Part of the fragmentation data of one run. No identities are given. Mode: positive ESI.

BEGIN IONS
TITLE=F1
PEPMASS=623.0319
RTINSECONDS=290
540.0039 100
623.0317 79
477.9851 37
558.0143 33
393.9637 23
475.9900 22
455.9823 19
413.9705 16
415.9663 15
331.9435 14
END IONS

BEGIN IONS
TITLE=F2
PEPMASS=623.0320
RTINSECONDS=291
540.0039 100
623.0319 79
477.9849 37
558.0156 30
475.9902 25
393.9633 24
455.9823 21
415.9666 15
413.9706 13
331.9429 12
END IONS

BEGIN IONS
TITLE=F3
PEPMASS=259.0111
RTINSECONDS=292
130.9752 100
148.9873 72
167.0007 42
98.9455 17
112.9636 14
100.9607 7
184.9621 7
197.1088 6
120.0528 6
110.0436 6
END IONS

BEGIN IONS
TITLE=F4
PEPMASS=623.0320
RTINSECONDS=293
540.0040 100
623.0314 78
477.9854 39
558.0146 32
475.9890 25
393.9630 24
455.9826 22
415.9657 16
413.9704 15
331.9427 13
END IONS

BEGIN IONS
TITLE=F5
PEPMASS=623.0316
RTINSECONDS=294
540.0036 100
623.0312 75
477.9851 39
558.0161 33
475.9898 23
393.9633 22
455.9815 20
413.9704 15
415.9666 13
331.9427 13
END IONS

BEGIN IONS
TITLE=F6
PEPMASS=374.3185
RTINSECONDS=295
255.2166 100
148.9880 21
130.9763 14
256.2190 11
166.9999 9
223.0300 7
END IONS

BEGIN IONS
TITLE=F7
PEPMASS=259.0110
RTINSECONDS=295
148.9881 100
130.9748 81
166.9995 33
112.9602 15
98.9434 9
166.9544 6
184.9649 6
100.9605 5
134.9718 5
END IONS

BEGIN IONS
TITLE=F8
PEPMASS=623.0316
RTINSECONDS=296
540.0037 100
623.0321 85
477.9848 41
558.0153 33
393.9630 26
475.9894 23
455.9832 22
413.9703 17
415.9668 14
331.9427 14
END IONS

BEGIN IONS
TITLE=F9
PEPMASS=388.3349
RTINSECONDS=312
283.2496 100
132.0752 71
284.2524 19
388.3345 12
114.0633 12
150.0894 5
70.0291 5
133.0775 4
88.0428 4
130.9750 3
END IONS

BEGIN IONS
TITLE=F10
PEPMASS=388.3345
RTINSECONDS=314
283.2507 100
132.0760 64
284.2541 18
114.0623 9
388.3301 8
88.0443 6
150.0888 5
133.0778 5
70.0313 3
86.0629 3
END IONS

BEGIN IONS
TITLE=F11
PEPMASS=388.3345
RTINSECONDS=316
283.2497 100
132.0757 96
284.2550 27
388.3332 19
114.0628 15
225.0262 11
133.0782 9
150.0886 6
70.0313 5
299.0500 5
END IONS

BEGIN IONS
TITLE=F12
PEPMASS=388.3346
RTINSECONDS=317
283.2500 100
132.0755 80
225.0255 63
223.0450 33
299.0477 26
284.2530 20
207.0147 13
281.0372 10
133.0793 10
226.0243 10
END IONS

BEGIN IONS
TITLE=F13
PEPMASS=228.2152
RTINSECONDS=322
228.2148 100
88.0437 17
102.0619 12
116.0777 8
181.0764 7
130.0955 6
148.9874 4
158.1326 4
END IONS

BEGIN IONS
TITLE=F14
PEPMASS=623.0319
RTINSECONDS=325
540.0037 100
623.0317 83
477.9853 38
558.0151 34
393.9634 25
475.9892 24
455.9827 22
413.9711 17
415.9670 15
331.9435 14
END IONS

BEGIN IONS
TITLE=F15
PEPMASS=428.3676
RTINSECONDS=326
309.2672 100
310.2697 32
428.3686 16
311.2785 5
95.0555 3
135.0878 3
97.0701 2
END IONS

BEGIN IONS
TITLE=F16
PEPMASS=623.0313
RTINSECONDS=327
540.0041 100
623.0312 83
477.9849 40
558.0142 33
393.9631 24
475.9890 22
455.9821 21
413.9702 15
415.9656 15
331.9435 13
END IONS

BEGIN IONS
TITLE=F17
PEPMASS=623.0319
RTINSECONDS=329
540.0035 100
623.0318 79
477.9850 39
558.0156 33
475.9894 24
393.9634 24
455.9821 22
415.9660 17
413.9703 16
331.9437 14
END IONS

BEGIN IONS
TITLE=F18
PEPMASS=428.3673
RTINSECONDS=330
309.2679 100
310.2699 27
428.3653 8
95.0549 6
311.2780 6
123.0885 5
324.3171 3
84.0470 3
130.9761 3
97.0701 2
END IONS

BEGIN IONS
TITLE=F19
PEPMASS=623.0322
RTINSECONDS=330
540.0041 100
623.0317 79
477.9855 39
558.0146 35
393.9631 24
475.9893 23
455.9826 21
413.9704 17
331.9429 13
415.9664 13
END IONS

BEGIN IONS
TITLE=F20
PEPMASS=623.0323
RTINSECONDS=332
540.0034 100
623.0314 83
477.9849 41
558.0152 33
393.9635 25
475.9895 21
455.9827 20
413.9698 18
331.9436 15
415.9659 14
END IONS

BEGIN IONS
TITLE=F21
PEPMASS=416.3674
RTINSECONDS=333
297.2664 100
283.2491 83
298.2683 20
284.2523 20
416.3680 10
299.2688 3
109.0724 3
69.0350 2
246.9743 2
END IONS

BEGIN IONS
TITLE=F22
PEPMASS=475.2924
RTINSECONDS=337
251.0311 100
307.0976 83
363.1634 70
252.0349 19
308.1024 19
364.1651 18
473.3364 8
419.2273 6
174.9928 4
420.2331 3
END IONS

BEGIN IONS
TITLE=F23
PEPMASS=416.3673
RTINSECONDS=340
311.2825 100
132.0754 77
312.2864 28
416.3670 22
114.0621 10
251.0305 9
133.0785 7
150.0887 6
88.0430 5
283.2482 5
END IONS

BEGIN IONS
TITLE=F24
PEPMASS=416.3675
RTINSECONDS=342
311.2825 100
132.0753 90
312.2864 27
416.3649 17
133.0792 8
114.0620 8
150.0883 7
251.0318 6
88.0431 4
283.2496 3
END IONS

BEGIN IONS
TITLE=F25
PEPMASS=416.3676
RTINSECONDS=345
311.2838 100
132.0756 92
312.2856 26
416.3676 16
114.0632 12
150.0883 8
88.0430 6
133.0803 4
283.2491 4
313.2903 3
END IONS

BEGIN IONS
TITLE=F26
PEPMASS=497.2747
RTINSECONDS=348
497.2727 100
441.2102 35
442.2131 12
230.0501 11
132.0745 6
212.0434 6
311.2882 5
386.1456 5
END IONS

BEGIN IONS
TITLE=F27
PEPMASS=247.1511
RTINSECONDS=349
124.0598 100
120.0533 28
148.0633 24
154.0485 17
98.0303 12
153.0412 6
125.0536 5
END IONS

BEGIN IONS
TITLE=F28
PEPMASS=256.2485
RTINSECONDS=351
256.2478 100
88.0435 11
102.0609 10
130.0967 3
144.1123 3
74.0250 2
71.0502 2
130.9711 2
86.0275 2
116.0791 2
END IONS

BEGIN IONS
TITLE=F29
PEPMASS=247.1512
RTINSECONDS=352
124.0594 100
148.0615 19
154.0477 17
120.0527 14
107.0310 9
189.0905 7
165.0975 5
END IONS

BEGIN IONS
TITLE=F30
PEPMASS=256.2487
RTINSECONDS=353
256.2481 100
102.0604 23
88.0443 16
158.1275 5
144.1194 4
200.1835 4
END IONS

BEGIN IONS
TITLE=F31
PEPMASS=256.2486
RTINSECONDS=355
256.2486 100
88.0427 11
102.0614 10
74.0259 4
130.0952 4
144.1135 3
148.9856 3
69.0330 2
214.1995 2
97.0708 2
END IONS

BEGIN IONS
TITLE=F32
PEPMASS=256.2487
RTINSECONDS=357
256.2490 100
88.0436 15
102.0609 8
116.0766 5
130.9796 5
158.1311 4
END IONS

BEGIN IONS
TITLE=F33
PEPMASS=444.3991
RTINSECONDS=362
311.2832 100
312.2870 31
444.3979 11
325.3004 6
313.2886 2
END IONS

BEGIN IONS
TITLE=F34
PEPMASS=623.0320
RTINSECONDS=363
540.0040 100
623.0316 83
477.9847 35
558.0152 33
393.9630 24
475.9891 24
455.9829 20
413.9702 13
415.9668 13
331.9430 13
END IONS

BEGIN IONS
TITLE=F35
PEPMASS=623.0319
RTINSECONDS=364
540.0040 100
623.0316 78
477.9855 39
558.0146 35
393.9628 25
475.9895 23
455.9830 23
413.9704 16
415.9663 14
331.9439 13
END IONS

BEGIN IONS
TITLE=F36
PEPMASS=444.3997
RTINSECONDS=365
311.2839 100
312.2855 33
325.3006 10
444.3978 8
326.3055 3
299.2502 2
313.2856 2
END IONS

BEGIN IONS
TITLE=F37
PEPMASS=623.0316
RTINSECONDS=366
540.0037 100
623.0309 79
477.9857 40
558.0150 34
393.9634 27
455.9833 23
475.9886 23
413.9704 16
331.9438 15
415.9655 15
END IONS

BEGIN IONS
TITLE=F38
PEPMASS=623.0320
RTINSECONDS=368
540.0037 100
623.0316 82
477.9857 37
558.0150 30
393.9629 26
475.9898 25
455.9818 20
413.9705 14
415.9665 14
331.9436 12
END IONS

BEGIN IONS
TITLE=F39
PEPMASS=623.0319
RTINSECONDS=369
540.0038 100
623.0316 81
477.9855 40
558.0148 32
393.9633 26
475.9899 21
455.9830 21
415.9669 16
413.9700 16
331.9434 14
END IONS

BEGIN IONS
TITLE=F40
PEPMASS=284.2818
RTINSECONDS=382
284.2816 100
88.0432 11
102.0641 4
116.0788 4
93.0389 3
100.0833 2
228.2158 2
69.0332 2
134.0707 2
83.0531 2
END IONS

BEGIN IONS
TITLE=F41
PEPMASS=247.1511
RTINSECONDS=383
124.0595 100
148.0629 20
120.0528 13
107.0304 9
165.0907 8
154.0516 7
83.0251 4
125.0643 4
121.0563 3
65.9959 3
END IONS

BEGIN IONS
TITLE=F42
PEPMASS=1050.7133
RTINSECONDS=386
699.4664 100
1050.7141 89
455.2811 60
700.4675 43
342.1951 35
227.1585 30
596.4244 29
483.3374 26
370.2518 23
568.3707 20
END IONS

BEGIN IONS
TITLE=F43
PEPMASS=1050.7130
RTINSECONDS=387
699.4670 100
1050.7091 77
455.2826 55
342.1914 37
700.4690 37
483.3384 37
596.4252 34
227.1586 32
352.2393 31
465.3276 20
END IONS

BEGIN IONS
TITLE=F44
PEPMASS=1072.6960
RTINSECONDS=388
1072.6964 100
355.0545 3
523.4824 2
END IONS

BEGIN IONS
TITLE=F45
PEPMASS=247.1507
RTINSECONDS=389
124.0597 100
148.0624 26
154.0485 13
165.0910 9
120.0526 9
125.0641 5
83.0276 4
70.0317 4
107.0317 3
98.0294 3
END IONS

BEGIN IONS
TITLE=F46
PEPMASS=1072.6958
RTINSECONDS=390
1072.6931 100
END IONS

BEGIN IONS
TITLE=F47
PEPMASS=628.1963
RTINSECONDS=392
355.0611 100
223.0464 82
356.0611 54
299.0495 53
284.9961 48
225.0261 44
359.0189 40
300.0475 30
625.0302 25
357.0576 23
END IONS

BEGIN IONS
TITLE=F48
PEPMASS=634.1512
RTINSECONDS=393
634.1517 100
357.0594 25
358.0564 13
356.0602 12
223.0454 12
360.0207 12
286.9922 10
227.0229 10
285.9963 9
284.9980 8
END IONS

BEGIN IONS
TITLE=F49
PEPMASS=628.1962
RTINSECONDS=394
355.0603 100
223.0467 67
284.9969 48
299.0499 47
225.0265 45
356.0597 44
359.0205 30
357.0576 21
371.0903 19
285.9991 18
END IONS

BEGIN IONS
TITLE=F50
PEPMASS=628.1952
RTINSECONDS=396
355.0611 100
223.0465 69
299.0504 53
356.0614 45
284.9950 43
225.0248 38
359.0181 30
357.0599 26
300.0509 19
266.9861 19
END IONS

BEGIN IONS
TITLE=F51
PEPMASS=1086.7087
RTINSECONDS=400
1086.7089 100
402.1617 4
END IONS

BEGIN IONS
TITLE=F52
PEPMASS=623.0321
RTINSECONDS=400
540.0037 100
623.0317 83
477.9850 41
558.0148 36
475.9890 25
393.9633 25
455.9822 21
413.9704 16
415.9664 13
331.9435 13
END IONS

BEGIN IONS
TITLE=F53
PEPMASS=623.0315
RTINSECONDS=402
540.0037 100
623.0314 77
477.9853 39
558.0149 34
393.9637 25
475.9895 23
455.9825 19
413.9700 16
415.9668 15
331.9430 13
END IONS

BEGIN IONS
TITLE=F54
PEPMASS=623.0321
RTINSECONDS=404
540.0041 100
623.0316 79
477.9849 42
558.0145 34
393.9630 26
475.9895 25
455.9821 23
413.9701 16
415.9658 16
331.9443 14
END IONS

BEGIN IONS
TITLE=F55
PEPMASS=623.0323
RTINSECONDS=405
540.0042 100
623.0321 83
477.9854 40
558.0147 35
393.9633 26
475.9900 24
455.9822 23
413.9710 15
415.9659 15
331.9434 14
END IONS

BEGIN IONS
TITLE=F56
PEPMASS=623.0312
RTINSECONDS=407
540.0042 100
623.0319 92
477.9851 37
558.0153 31
393.9636 25
475.9900 23
455.9826 22
413.9695 14
415.9655 14
331.9437 12
END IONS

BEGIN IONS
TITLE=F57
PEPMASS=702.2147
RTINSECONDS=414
355.0602 100
299.0498 47
223.0458 43
359.0192 42
284.9966 33
356.0609 32
225.0258 26
371.0916 20
429.0821 17
167.0326 16
END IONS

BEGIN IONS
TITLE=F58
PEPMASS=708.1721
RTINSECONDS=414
708.1728 100
357.0571 22
355.0591 19
537.4866 15
299.0492 13
223.0471 12
301.0466 11
356.0589 10
224.0464 10
358.0571 10
END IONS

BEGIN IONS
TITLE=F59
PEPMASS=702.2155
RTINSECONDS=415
355.0602 100
359.0188 53
299.0489 52
223.0461 46
356.0622 43
284.9969 38
371.0938 27
225.0247 26
357.0594 24
429.0833 23
END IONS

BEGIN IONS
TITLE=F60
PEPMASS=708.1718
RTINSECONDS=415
708.1707 100
537.4850 24
357.0587 18
356.0613 12
223.0440 11
358.0560 10
225.0413 10
361.0187 9
538.4955 9
301.0502 9
END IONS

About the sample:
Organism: Staphylococcus sp.
Instrument: impact HD
Extract: SPE HLB, 100% MeOH elution
Setting: human skin isolate
Medium: TSB
Material: culture extract of skin isolate
Study: Human Skin Microbiome Isolates
